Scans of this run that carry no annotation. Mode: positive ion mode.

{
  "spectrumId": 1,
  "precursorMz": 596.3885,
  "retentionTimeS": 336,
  "msms": [[327.0757,9],[383.1366,10],[439.2033,46],[495.2659,36],[551.3260,60],[596.3859,100]]
}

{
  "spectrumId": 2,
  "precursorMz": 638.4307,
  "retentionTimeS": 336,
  "msms": [[88.1128,25],[335.1764,4],[453.1264,4],[509.1807,22],[565.2481,16],[621.3088,97],[638.4311,100]]
}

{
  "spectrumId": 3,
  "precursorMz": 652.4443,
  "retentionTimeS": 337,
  "msms": [[88.1147,1],[100.1127,2],[101.1090,4],[102.1279,26],[473.3652,2],[495.2628,3],[551.3254,8],[599.5009,7],[617.5198,3],[635.3630,33],[652.4502,100]]
}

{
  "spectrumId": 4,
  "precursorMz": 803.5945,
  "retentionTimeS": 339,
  "msms": [[219.1745,100],[220.1781,83],[221.1808,24],[620.4717,5],[730.4665,5],[744.4673,5],[786.5330,33]]
}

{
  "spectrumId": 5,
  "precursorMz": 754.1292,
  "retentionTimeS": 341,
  "msms": [[184.0731,100],[185.0772,6],[619.4739,5],[666.4711,10],[667.4849,10],[703.5821,14],[704.5770,26],[705.5855,13],[725.5533,20],[726.5365,5],[726.5660,29],[727.5576,8]]
}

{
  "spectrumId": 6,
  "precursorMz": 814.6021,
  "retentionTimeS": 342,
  "msms": [[184.0740,13],[756.5536,100],[814.6022,17]]
}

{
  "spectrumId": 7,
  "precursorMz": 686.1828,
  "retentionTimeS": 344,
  "msms": [[184.0748,8],[223.0648,9],[267.0000,15],[281.0520,18],[297.0861,6],[341.0166,9],[355.0693,84],[371.1019,60],[373.0836,4],[429.0920,14],[445.1165,9],[668.5535,7],[669.4613,3],[686.1818,100]]
}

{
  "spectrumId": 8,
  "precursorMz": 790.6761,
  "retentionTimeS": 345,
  "msms": [[184.0726,40],[703.5727,100],[790.6660,6]]
}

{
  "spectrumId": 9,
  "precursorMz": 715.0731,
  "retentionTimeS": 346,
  "msms": [[184.0735,56],[542.4926,24],[543.4988,26],[574.4728,4],[666.4827,40],[667.4856,38],[703.5725,91],[704.5765,100]]
}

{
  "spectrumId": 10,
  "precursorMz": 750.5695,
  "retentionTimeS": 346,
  "msms": [[184.0739,22],[392.2952,2],[609.4771,2],[703.5748,18],[703.6114,1],[704.5935,1],[750.5620,100]]
}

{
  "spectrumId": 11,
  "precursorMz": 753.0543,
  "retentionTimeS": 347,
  "msms": [[184.0739,43],[542.4919,16],[619.4706,22],[666.4722,9],[666.4944,17],[703.5695,66],[704.5626,5],[725.5532,100],[726.5549,6],[743.4504,20],[753.0473,13],[753.0637,5]]
}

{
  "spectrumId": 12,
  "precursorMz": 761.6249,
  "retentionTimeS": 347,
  "msms": [[184.0734,26],[703.5727,100],[761.6187,22]]
}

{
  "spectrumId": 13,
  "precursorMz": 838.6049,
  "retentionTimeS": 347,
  "msms": [[184.0735,12],[780.5519,100],[838.6056,20]]
}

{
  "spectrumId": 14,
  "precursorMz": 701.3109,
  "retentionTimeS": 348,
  "msms": [[184.0728,100],[521.5211,7],[666.5353,6],[684.4601,8]]
}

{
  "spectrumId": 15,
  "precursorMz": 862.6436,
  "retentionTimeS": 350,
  "msms": [[264.2690,25],[502.4987,14],[520.5084,89],[538.5195,16],[682.5602,6],[844.6135,100]]
}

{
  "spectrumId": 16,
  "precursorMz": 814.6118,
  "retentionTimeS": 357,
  "msms": [[184.0737,50],[627.5359,7],[628.5363,5],[629.5413,20],[673.5177,21],[754.5312,6],[756.5516,100],[796.6180,8]]
}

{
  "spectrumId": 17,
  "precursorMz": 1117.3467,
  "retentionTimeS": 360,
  "msms": [[184.0715,7],[732.5557,67],[806.5524,14],[806.5784,28],[808.5498,14],[808.5988,56],[828.5521,100]]
}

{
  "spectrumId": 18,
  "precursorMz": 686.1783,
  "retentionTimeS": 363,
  "msms": [[207.0336,9],[223.0647,16],[266.9995,11],[281.0511,37],[297.0833,12],[341.0146,3],[355.0693,80],[371.1016,44],[373.0840,4],[429.0860,17],[447.1020,4],[669.1697,4],[686.1841,100]]
}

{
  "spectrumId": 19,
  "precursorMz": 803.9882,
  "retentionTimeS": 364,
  "msms": [[184.0747,94],[185.0769,9],[621.4867,19],[745.4725,11],[782.5446,17],[782.5720,54],[783.5698,100],[784.5665,39]]
}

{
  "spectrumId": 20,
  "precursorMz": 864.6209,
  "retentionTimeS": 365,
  "msms": [[184.0738,11],[806.5669,100],[864.6212,20]]
}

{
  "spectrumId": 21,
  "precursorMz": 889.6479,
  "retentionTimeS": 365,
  "msms": [[184.0732,9],[629.5510,72],[806.5657,100],[889.6593,6]]
}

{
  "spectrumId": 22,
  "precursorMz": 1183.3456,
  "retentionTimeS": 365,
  "msms": [[184.0769,18],[717.5723,17],[717.5945,6],[745.4806,15],[767.5895,11],[780.5212,7],[780.5490,51],[780.5901,11],[781.5518,6],[782.5334,19],[782.5661,24],[782.5862,6],[783.5617,11],[783.5952,10],[804.5413,67],[804.5759,5],[805.5485,20],[1183.3384,100]]
}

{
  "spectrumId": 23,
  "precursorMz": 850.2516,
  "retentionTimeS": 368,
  "msms": [[223.0645,4],[266.9988,6],[281.0513,12],[297.0823,4],[341.0186,13],[355.0696,48],[371.1016,30],[415.0363,2],[429.0898,16],[445.1197,18],[503.1098,5],[519.1400,4],[577.1263,3],[815.2137,16],[850.2504,100]]
}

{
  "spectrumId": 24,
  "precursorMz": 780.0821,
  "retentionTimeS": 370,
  "msms": [[184.0738,52],[185.0763,6],[575.5024,4],[597.4858,23],[721.4808,29],[758.5664,61],[759.5729,100],[760.5714,60]]
}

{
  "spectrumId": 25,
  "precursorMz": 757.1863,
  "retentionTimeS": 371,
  "msms": [[124.9970,4],[184.0735,100],[185.0709,7],[496.3365,9]]
}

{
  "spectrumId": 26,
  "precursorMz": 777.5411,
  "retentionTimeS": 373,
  "msms": [[184.0727,3],[419.2567,1],[478.3308,10],[479.3270,1],[490.2886,1],[502.3293,12],[509.2947,1],[575.5024,6],[636.5100,1],[637.4307,1],[649.4289,5],[664.2629,1],[718.4934,1],[737.4540,2],[758.5663,4],[761.4487,1],[772.5296,1],[777.5406,100]]
}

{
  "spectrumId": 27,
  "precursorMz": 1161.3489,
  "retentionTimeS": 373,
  "msms": [[184.0730,21],[597.4819,10],[721.4998,8],[723.4894,6],[758.5659,88],[759.5662,35],[780.5466,100],[781.5508,55],[782.5695,45],[783.5582,18],[783.5902,9],[784.5882,28],[804.5461,25],[805.5419,17],[805.5687,10],[806.5740,55],[807.5693,8],[1161.3416,85]]
}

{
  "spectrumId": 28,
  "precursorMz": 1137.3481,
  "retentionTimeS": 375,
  "msms": [[184.0757,7],[758.5641,100],[759.5780,15],[808.5864,16]]
}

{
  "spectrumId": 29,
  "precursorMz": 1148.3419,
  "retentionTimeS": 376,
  "msms": [[184.0760,12],[721.4700,4],[721.4953,4],[746.5645,7],[758.5679,100],[780.5519,76],[781.5408,4],[781.5845,13],[784.5853,14],[784.6087,7],[785.6091,7],[806.5750,9],[808.6018,6],[809.5865,13],[1148.3320,15],[1148.3541,21]]
}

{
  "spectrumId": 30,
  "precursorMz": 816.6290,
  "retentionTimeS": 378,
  "msms": [[184.0730,31],[758.5682,100],[808.5881,7]]
}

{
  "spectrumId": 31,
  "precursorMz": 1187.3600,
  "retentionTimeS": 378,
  "msms": [[184.0723,6],[747.4927,7],[782.5646,4],[784.5806,74],[785.5850,12],[806.5638,100],[807.5707,16],[808.5772,10],[809.5842,6],[1187.3586,35]]
}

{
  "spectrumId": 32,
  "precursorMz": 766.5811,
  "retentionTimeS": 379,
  "msms": [[184.0733,20],[579.5322,6],[580.5380,8],[581.5407,41],[625.5192,100]]
}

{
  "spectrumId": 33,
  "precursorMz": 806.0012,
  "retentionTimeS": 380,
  "msms": [[184.0728,74],[185.0782,6],[601.5207,9],[623.5044,44],[747.4899,53],[784.5815,66],[785.5842,100],[786.5917,40]]
}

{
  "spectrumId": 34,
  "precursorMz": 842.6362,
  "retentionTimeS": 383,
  "msms": [[184.0738,12],[784.5851,100],[842.6349,22]]
}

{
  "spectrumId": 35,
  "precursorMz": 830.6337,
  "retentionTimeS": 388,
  "msms": [[184.0739,17],[647.4994,18],[743.5775,17],[771.4919,20],[772.5839,100]]
}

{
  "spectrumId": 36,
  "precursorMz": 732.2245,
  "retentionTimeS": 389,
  "msms": [[184.0733,100],[185.0760,14]]
}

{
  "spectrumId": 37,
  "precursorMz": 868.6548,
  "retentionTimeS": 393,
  "msms": [[184.0737,12],[768.5882,6],[810.6001,100],[868.6496,25]]
}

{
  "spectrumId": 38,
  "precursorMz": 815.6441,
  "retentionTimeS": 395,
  "msms": [[184.0733,18],[185.0767,1],[758.5663,2],[759.5679,25],[797.6602,2],[815.6364,100]]
}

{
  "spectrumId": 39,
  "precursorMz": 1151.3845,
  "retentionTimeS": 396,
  "msms": [[184.0727,6],[599.5002,5],[723.4901,7],[760.5826,79],[761.5862,12],[782.5627,100],[783.5721,10]]
}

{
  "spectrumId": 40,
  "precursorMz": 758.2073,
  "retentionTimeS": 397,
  "msms": [[184.0735,100],[185.0760,10]]
}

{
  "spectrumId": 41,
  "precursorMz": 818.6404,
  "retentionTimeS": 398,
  "msms": [[184.0727,40],[760.5837,100]]
}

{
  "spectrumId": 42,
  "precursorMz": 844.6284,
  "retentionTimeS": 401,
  "msms": [[184.0730,19],[761.5875,5],[786.5990,100],[835.6053,6],[836.6107,6],[844.6260,58]]
}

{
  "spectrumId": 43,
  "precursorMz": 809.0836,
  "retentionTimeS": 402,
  "msms": [[146.9803,12],[184.0731,100],[185.0769,7],[467.2552,6],[504.3481,6],[603.5326,19],[604.5387,6],[625.5150,99],[626.5178,39],[749.5070,93],[750.5140,70],[760.5886,23],[761.5806,16],[782.5640,16],[783.5479,6],[783.5701,12],[786.6057,30],[788.6136,7]]
}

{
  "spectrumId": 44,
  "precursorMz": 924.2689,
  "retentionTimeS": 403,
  "msms": [[221.0850,1],[223.0629,2],[266.9998,3],[281.0526,7],[297.0824,2],[341.0173,10],[355.0688,28],[371.1017,25],[415.0318,1],[429.0862,24],[445.1201,15],[503.1064,3],[519.1393,3],[889.2291,13],[924.2664,100]]
}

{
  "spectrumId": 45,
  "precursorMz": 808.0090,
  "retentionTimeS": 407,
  "msms": [[184.0728,36],[185.0758,4],[625.5147,7],[749.5070,9],[786.6010,62],[787.5982,100],[788.6073,40]]
}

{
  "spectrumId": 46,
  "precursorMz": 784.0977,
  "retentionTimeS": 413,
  "msms": [[184.0730,100],[185.0776,7],[774.6041,4],[782.0873,5]]
}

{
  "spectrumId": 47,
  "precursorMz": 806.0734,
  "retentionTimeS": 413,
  "msms": [[184.0743,32],[185.0753,2],[502.3225,6],[506.3593,9],[603.5204,5],[663.9254,6],[718.5640,5],[746.5093,5],[746.5378,3],[747.4688,5],[774.5970,5],[776.5414,2],[782.5825,2],[786.5627,3],[786.5989,9],[796.5942,4],[797.5906,2],[806.0764,100]]
}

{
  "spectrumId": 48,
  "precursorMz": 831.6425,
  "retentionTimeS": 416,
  "msms": [[184.0722,28],[185.0759,5],[603.5318,56],[648.5616,11],[744.5690,100],[772.5640,12],[773.6176,8]]
}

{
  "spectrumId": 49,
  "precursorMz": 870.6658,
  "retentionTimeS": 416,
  "msms": [[184.0732,10],[812.6131,100],[870.6629,25]]
}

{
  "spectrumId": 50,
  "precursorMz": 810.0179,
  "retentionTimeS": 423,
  "msms": [[125.0000,6],[184.0725,100],[185.0774,6],[601.5234,4],[604.5329,8],[626.5273,6],[651.5325,10],[725.5033,5],[750.5106,11],[759.6241,9],[784.5816,33],[785.5676,17],[807.6349,7]]
}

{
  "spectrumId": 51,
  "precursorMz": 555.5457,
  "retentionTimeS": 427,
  "msms": [[253.2725,5],[254.2715,4],[264.2670,16],[265.2721,39],[266.2745,23],[267.2755,11],[284.2835,5],[519.5132,7],[519.5385,5],[535.5283,7],[537.5331,100],[555.5402,23]]
}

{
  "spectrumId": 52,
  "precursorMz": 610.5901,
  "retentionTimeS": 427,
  "msms": [[59.0638,14],[311.2572,3],[313.2663,2],[338.2785,4],[339.2808,4],[369.3527,2],[534.5238,6],[573.4944,2],[575.4964,38],[593.5035,3],[593.5165,2],[610.5821,100]]
}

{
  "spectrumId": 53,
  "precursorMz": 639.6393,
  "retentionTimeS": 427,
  "msms": [[88.1133,47],[264.2687,7],[534.5247,15],[552.5310,11],[622.2914,2],[622.3217,3],[622.4161,6],[639.6353,100]]
}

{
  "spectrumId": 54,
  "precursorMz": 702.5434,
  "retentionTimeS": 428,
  "msms": [[266.2769,2],[279.2678,2],[311.2567,5],[313.2739,9],[339.2896,35],[364.2594,18],[390.2769,6],[392.2931,3],[462.2962,3],[561.5207,12],[684.5189,2],[702.5382,100]]
}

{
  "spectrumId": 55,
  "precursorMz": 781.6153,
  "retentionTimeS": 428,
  "msms": [[598.5523,11],[640.5645,1],[722.5414,23],[781.6140,100]]
}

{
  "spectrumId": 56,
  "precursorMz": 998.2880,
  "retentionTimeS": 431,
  "msms": [[221.0842,1],[223.0630,2],[266.9980,3],[281.0509,8],[297.0812,2],[341.0169,8],[355.0701,24],[371.1015,24],[415.0377,1],[429.0880,19],[445.1197,16],[503.1077,10],[519.1396,3],[963.2498,14],[998.2859,100]]
}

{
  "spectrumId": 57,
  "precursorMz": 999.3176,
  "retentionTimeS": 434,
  "msms": [[221.0848,12],[267.0001,13],[281.0507,39],[282.0527,16],[297.0818,13],[341.0189,36],[342.0186,22],[355.0677,100],[356.0726,60],[371.1017,94],[372.0994,75],[429.0906,61],[430.0910,52],[445.1218,55],[446.1181,46],[503.1061,35],[504.1055,31],[964.2541,96]]
}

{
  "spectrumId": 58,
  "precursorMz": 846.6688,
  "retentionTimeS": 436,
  "msms": [[184.0729,31],[788.6131,100]]
}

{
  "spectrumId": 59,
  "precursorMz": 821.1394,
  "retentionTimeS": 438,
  "msms": [[184.0725,100],[552.3389,7],[625.5614,12],[637.5525,5],[650.5742,13],[748.5615,18],[749.4957,13],[749.5547,5],[761.5570,7],[762.6053,19],[774.5856,15],[775.5989,7],[807.6054,7],[807.6476,45],[808.5798,9],[808.6314,48],[809.6596,14],[821.1388,27]]
}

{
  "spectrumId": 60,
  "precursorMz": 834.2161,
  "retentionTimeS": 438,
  "msms": [[184.0741,2],[207.0317,1],[223.0639,3],[266.9994,4],[281.0507,8],[297.0835,3],[341.0185,8],[355.0699,33],[371.1010,33],[429.0876,14],[445.1176,16],[447.0942,2],[650.5824,5],[651.5860,5],[774.5796,5],[775.5804,11],[834.2192,100]]
}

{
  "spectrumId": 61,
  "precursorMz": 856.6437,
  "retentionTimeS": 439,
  "msms": [[184.0732,13],[219.1755,2],[220.1785,2],[798.6303,36],[856.6408,100]]
}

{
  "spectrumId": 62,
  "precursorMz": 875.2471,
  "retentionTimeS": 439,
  "msms": [[59.0630,6],[184.0733,33],[185.0755,7],[601.5165,4],[787.6028,4],[787.6669,6],[788.6146,55],[816.6365,31],[817.6340,13],[817.6608,13],[875.2435,100]]
}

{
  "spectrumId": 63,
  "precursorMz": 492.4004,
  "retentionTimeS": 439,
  "msms": [[102.1283,100],[149.0275,8],[251.0450,7],[363.1735,29],[419.2334,27],[475.3033,35],[492.4067,39]]
}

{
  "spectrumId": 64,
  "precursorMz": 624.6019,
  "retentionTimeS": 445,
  "msms": [[59.0629,11],[326.2814,4],[327.2503,8],[327.2677,3],[337.2680,5],[338.2817,2],[339.2852,6],[369.3385,2],[379.2861,2],[435.3429,3],[463.3836,7],[548.5517,4],[589.5095,25],[589.5348,11],[589.5615,2],[606.5942,4],[607.5213,10],[624.6027,100]]
}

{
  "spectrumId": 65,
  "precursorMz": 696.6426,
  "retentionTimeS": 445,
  "msms": [[311.2950,20],[579.5380,3],[581.5417,28],[696.6456,100]]
}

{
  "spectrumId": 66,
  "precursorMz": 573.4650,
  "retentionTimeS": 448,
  "msms": [[59.0633,29],[300.2687,6],[313.2705,3],[538.4724,3],[538.4985,16],[550.6339,15],[573.4626,100]]
}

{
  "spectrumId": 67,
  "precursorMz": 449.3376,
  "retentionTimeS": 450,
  "msms": [[59.0631,81],[162.9474,11],[222.0179,5],[262.2513,8],[410.3017,13],[419.3096,50],[419.8114,5],[449.3377,100]]
}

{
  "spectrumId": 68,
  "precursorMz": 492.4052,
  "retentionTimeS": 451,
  "msms": [[100.1135,4],[102.1270,100],[251.0403,12],[307.1078,15],[363.1724,19],[409.2500,5],[411.1066,7],[419.2341,13],[475.2954,26],[492.4107,43]]
}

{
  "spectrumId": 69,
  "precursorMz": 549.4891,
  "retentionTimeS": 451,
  "msms": [[93.0682,1],[109.1002,1],[135.1114,3],[204.9778,2],[219.2075,1],[239.2332,3],[489.2546,11],[549.4837,100]]
}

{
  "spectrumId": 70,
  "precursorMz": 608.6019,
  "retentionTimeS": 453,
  "msms": [[59.0625,9],[336.1742,6],[440.2029,35],[495.2447,5],[495.2748,31],[496.2707,98],[551.3364,7],[552.3299,100],[573.4769,17],[608.5939,28]]
}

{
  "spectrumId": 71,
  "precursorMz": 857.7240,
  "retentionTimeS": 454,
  "msms": [[184.0756,20],[799.6663,100]]
}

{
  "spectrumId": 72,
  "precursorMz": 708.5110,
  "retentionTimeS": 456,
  "msms": [[495.2499,8],[495.2756,11],[551.3269,29],[567.5662,8],[607.3848,34],[663.4510,78],[667.2442,8],[708.5050,100]]
}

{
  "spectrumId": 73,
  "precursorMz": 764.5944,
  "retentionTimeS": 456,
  "msms": [[101.1075,16],[102.1294,65],[184.0715,21],[327.2813,5],[495.2649,5],[551.3329,11],[579.5346,100],[663.4485,33]]
}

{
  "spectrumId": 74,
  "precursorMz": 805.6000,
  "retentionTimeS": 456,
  "msms": [[143.1548,18],[184.0754,6],[185.0754,2],[385.2703,15],[386.2715,2],[386.2801,9],[420.3245,10],[421.3286,5],[421.3523,1],[641.6140,1],[642.6209,2],[643.6266,2],[646.5770,1],[664.5793,10],[774.6478,1],[787.6973,6],[797.6154,2],[805.5918,100]]
}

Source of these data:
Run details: run type: pooled QC; method: reversed-phase LC-MS, positive mode, QTOF
Dataset: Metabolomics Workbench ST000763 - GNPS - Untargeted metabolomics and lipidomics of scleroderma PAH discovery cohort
